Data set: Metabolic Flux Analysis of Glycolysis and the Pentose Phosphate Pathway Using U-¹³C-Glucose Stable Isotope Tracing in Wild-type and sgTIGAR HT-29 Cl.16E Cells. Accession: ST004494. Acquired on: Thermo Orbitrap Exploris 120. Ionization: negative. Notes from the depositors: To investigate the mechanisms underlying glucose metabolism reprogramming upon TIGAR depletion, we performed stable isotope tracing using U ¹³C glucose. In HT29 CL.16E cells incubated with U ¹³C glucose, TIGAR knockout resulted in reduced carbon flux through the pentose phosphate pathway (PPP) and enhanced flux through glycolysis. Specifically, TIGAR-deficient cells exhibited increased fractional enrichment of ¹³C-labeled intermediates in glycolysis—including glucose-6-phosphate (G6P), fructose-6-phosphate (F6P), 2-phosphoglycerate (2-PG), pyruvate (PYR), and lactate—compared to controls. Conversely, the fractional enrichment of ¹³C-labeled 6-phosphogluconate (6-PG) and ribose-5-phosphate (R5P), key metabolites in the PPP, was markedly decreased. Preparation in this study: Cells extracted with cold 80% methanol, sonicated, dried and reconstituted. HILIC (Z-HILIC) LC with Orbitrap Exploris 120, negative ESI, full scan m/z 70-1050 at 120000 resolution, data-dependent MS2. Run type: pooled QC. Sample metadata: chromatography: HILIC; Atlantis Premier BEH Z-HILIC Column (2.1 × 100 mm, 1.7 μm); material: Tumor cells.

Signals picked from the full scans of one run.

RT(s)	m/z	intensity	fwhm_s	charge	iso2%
132	433.1357	1.3e6	5	1	4
132	160.9356	4.5e5	4	-	-
132	112.9856	4.3e5	17	-	-
132	340.0336	2.8e5	6	-	-
132	427.1187	2.4e5	4	-	-
132	391.1251	2.3e5	5	1	-
132	297.0768	2.0e5	4	-	-
132	436.1101	1.9e5	4	1	-
132	103.0401	2.2e5	5	-	-
133	620.1966	8.0e5	4	1	8
133	209.1547	5.0e5	4	-	-
133	445.0915	3.5e5	4	-	-
133	551.1467	3.1e5	4	-	-
133	554.1673	2.4e5	3	1	-
133	204.0642	2.3e5	6	-	-
133	329.0926	2.2e5	3	-	-
133	197.1547	2.1e5	14	-	-
133	233.0779	1.3e6	3	1	-
133	538.1936	1.2e6	3	1	-
133	269.0546	1.1e6	3	1	29
133	143.0462	9.0e5	3	1	-
133	222.0303	6.3e5	6	1	45
133	168.9894	5.6e5	5	-	-
133	702.1997	4.2e5	4	1	-
133	807.2576	3.1e5	3	1	-
133	725.2544	3.1e5	3	1	-
133	636.1705	2.5e5	4	-	-
133	100.9336	2.5e5	3	-	-
133	134.0472	2.5e5	37	-	-
133	72.0091	1.4e6	3	-	-
133	116.9286	8.2e5	3	-	-
133	341.0314	3.6e5	6	1	-
133	550.1494	3.3e5	4	-	-
133	518.1133	1.9e5	5	-	-
133	202.0788	7.9e5	5	1	-
133	367.1064	6.0e5	4	-	-
133	446.0889	4.2e5	5	-	-
133	85.0043	4.0e5	5	-	-
133	203.0866	3.8e5	5	-	-
133	280.0125	3.6e5	5	1	-
134	515.1388	7.1e5	6	-	-
134	115.0401	4.8e5	4	-	-
134	322.0609	3.8e5	6	1	-
134	112.0517	3.9e5	16	-	-
134	134.8947	2.6e5	8	-	-
135	328.0779	2.9e5	8	1	-
136	410.0810	4.0e5	4	1	-
136	85.0043	3.6e5	1	-	-
136	158.9391	3.2e5	15	-	-
136	492.0841	2.4e5	4	1	-
137	143.9915	3.2e5	5	-	-
137	223.0201	1.9e5	3	-	-
137	212.0904	7.5e5	1	-	-
137	160.9355	3.4e5	5	-	-
137	305.0231	2.1e5	4	-	-
138	399.1513	2.5e5	4	-	-
138	481.1545	2.1e5	3	1	-
138	147.0452	1.1e6	1	-	-
138	317.1483	1.1e6	4	1	-
138	376.0965	3.6e5	8	1	-
139	244.9850	2.4e5	3	-	-
139	208.0649	1.3e6	4	1	5
139	243.0622	5.9e5	3	1	-
139	160.0074	4.2e5	4	-	-
139	294.0935	3.2e5	7	-	-
139	153.0306	2.0e5	3	-	-
139	298.1296	1.9e5	5	-	-
139	253.1445	3.3e5	6	-	-
139	246.0281	2.2e5	5	-	-
139	463.1441	1.9e5	5	1	-
140	299.1378	5.4e5	4	-	-
140	288.0766	4.9e5	5	-	-
140	364.2816	4.6e5	3	1	-
140	447.1701	8.3e5	5	-	-
140	518.2436	6.4e5	4	1	-
140	209.1547	5.5e5	7	-	-
140	449.1939	3.1e5	4	-	-
140	359.1500	2.5e5	4	-	-
140	293.1755	2.4e5	6	-	-
140	202.0788	9.0e5	4	1	-
140	116.9286	7.9e5	2	-	-
140	378.1205	6.4e5	5	-	-
140	436.2405	5.4e5	3	1	-
140	313.0976	5.1e5	4	1	-
140	85.0043	3.8e5	8	-	-
140	343.1724	3.5e5	4	1	15
140	377.1226	2.7e5	4	1	44
140	306.0493	2.0e5	5	-	-
140	203.0866	4.6e5	4	-	-
141	365.1669	9.7e5	5	1	-
141	529.1731	5.0e5	5	1	-
141	213.0938	4.6e5	5	1	-
141	272.0990	4.4e5	6	-	-
141	600.2467	4.3e5	4	1	-
141	534.2176	1.9e5	4	1	-
141	130.0842	6.1e5	4	-	-
141	188.0459	4.1e5	2	-	-
141	682.2495	2.3e5	4	1	-
141	441.1532	2.1e5	4	-	-
141	88.0404	2.9e5	15	-	-
141	448.1737	2.1e5	4	-	-
141	290.1609	2.0e5	4	-	-
142	307.0472	3.2e5	6	-	-
142	168.9893	5.5e5	1	-	-
143	458.0997	2.8e5	4	-	-
143	130.0913	2.5e5	4	-	-
143	114.0561	2.1e5	24	-	-
144	160.9355	3.0e5	15	-	-
145	223.0201	2.3e5	6	-	-
145	387.0262	1.9e5	6	-	-
145	143.9915	4.5e5	5	-	-
145	85.0043	3.5e5	3	-	-
145	305.0231	3.0e5	6	1	-
145	88.0404	2.1e5	3	-	-
147	181.0506	3.6e5	6	1	-
148	216.9901	1.5e6	4	1	5
148	214.0155	8.7e5	5	-	-
148	143.9915	2.9e5	4	-	-
149	287.0142	7.6e5	5	1	11
150	164.0717	9.5e5	4	-	-
150	189.9711	2.8e5	6	-	-
150	285.0892	1.6e6	4	1	-
150	166.0179	1.5e6	4	1	5
150	203.0825	9.0e5	1	-	-
150	529.1732	2.4e5	5	1	-
151	380.0458	2.6e5	4	-	-
151	376.0965	2.2e5	9	-	-
151	215.0649	1.0e6	5	-	-
151	209.1547	5.5e5	6	1	-
151	365.1669	5.4e5	4	1	-
151	288.0766	3.5e5	5	1	-
151	451.1192	2.1e5	4	1	-
151	299.1379	3.2e5	4	1	-
151	119.9470	2.9e5	15	-	-
151	253.1445	2.9e5	7	-	-
151	293.1756	2.3e5	5	-	-
151	449.1939	2.0e5	3	-	-
151	246.0282	1.9e5	4	-	-
151	378.1205	4.5e5	4	-	-
151	272.0990	3.9e5	5	1	13
151	157.0368	2.1e5	3	-	-
151	236.0598	2.0e5	4	-	-
152	447.1701	4.2e5	4	1	-
152	112.0517	3.2e5	13	-	-
152	518.2435	2.4e5	3	1	-
152	343.1723	2.3e5	4	1	-
152	436.2405	2.1e5	3	1	-
152	116.9286	8.9e5	9	-	-
152	188.0459	4.7e5	5	-	-
152	168.9894	4.8e5	5	-	-
152	131.0844	3.9e5	3	-	-
152	307.0472	2.4e5	5	-	-
153	194.9058	3.2e5	5	-	-
153	520.1664	1.9e5	6	-	-
153	202.0788	8.3e5	6	-	-
153	358.0842	4.3e5	4	-	-
153	111.0200	3.3e5	5	-	-
153	356.1591	1.2e6	4	1	-
153	164.0717	7.9e5	6	-	-
153	429.1543	7.8e5	3	-	-
153	159.0928	5.6e5	4	1	-
153	378.1410	2.1e5	3	1	-
153	142.0663	1.9e5	4	-	-
153	89.0244	5.4e5	27	-	-
153	85.0043	5.2e5	9	-	-
153	261.0412	4.8e5	4	1	30
153	451.1362	2.2e5	3	-	-
153	511.1577	2.1e5	3	-	-
154	288.0602	9.0e5	4	1	-
154	116.9286	8.5e5	4	-	-
154	223.0283	6.5e5	18	-	-
154	134.8947	4.1e5	9	-	-
154	438.1622	3.7e5	4	1	-
154	285.0855	1.2e6	4	1	-
154	116.0506	5.4e5	4	1	-
154	160.0615	4.0e5	2	1	-
154	307.0676	5.4e5	4	1	-
154	241.0385	2.0e5	4	-	-
154	225.0645	7.2e5	5	1	-
154	256.0593	2.8e5	5	1	41
154	389.0706	2.0e5	4	-	-
155	143.0462	4.8e5	1	-	-
155	168.9893	4.6e5	4	-	-
155	283.0783	2.4e5	4	-	-
156	201.0255	1.1e6	22	-	-
156	125.0356	2.4e5	1	-	-
156	131.0907	9.7e5	2	-	-
156	144.0495	2.4e5	1	-	-
156	126.9050	2.0e5	2	-	-
158	115.0513	1.1e6	2	-	-
158	125.0357	6.5e5	2	-	-
158	101.0356	2.6e5	4	-	-
158	116.9725	2.1e5	6	-	-
158	87.0564	4.5e5	4	-	-
158	203.0231	1.9e5	10	-	-
159	152.0023	2.9e5	1	-	-
159	112.9856	6.0e5	1	-	-
159	168.9894	4.3e5	2	-	-
159	315.0810	4.2e5	4	1	-
159	112.0517	3.3e5	7	-	-
